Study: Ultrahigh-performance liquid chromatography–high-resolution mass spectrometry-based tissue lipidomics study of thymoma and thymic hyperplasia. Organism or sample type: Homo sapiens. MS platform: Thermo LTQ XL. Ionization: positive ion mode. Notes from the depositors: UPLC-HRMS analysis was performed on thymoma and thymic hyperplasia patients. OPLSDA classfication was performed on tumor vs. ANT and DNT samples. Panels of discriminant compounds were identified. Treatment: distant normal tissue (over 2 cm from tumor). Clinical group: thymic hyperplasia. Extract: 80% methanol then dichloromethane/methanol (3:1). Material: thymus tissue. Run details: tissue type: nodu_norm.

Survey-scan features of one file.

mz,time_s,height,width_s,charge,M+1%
838.709,912,3.8e3,9,-,-
620.595,912,3.1e3,17,-,-
821.703,912,3.0e3,18,-,-
100.697,913,4.7e4,6,-,-
100.808,913,4.1e4,5,-,-
100.919,913,3.5e4,5,-,-
796.700,913,7.1e3,12,-,-
834.238,913,4.1e3,24,-,-
654.600,913,4.0e3,19,-,-
947.284,913,3.2e3,4,-,-
988.796,913,3.1e3,24,-,-
586.538,913,3.1e3,20,-,-
596.596,914,2.7e4,53,-,-
938.778,914,1.8e4,14,1,58
822.716,914,1.2e4,11,1,49
910.746,914,9.1e3,9,1,48
134.986,914,8.4e3,29,-,-
857.753,914,4.9e3,5,1,60
957.268,914,4.7e3,5,1,80
196.154,914,4.1e3,53,-,-
626.569,914,3.2e3,25,-,-
665.690,915,1.4e4,7,1,52
794.685,915,1.2e4,19,-,-
848.731,915,4.2e3,18,1,63
834.676,915,4.1e3,7,-,-
843.729,915,3.4e3,7,-,-
133.105,915,3.4e3,35,-,-
619.525,915,3.0e3,36,-,-
218.211,915,2.9e3,20,-,-
620.632,916,4.7e4,6,1,39
936.762,916,5.1e3,34,-,-
874.746,916,3.5e3,27,-,-
769.672,916,3.0e3,26,-,-
761.645,917,6.5e3,38,-,-
964.794,918,1.2e4,27,-,-
990.809,918,6.9e3,26,1,67
982.804,918,6.8e3,42,1,86
906.774,919,2.8e4,12,1,52
724.642,919,8.1e3,8,1,62
696.612,919,6.5e3,6,1,41
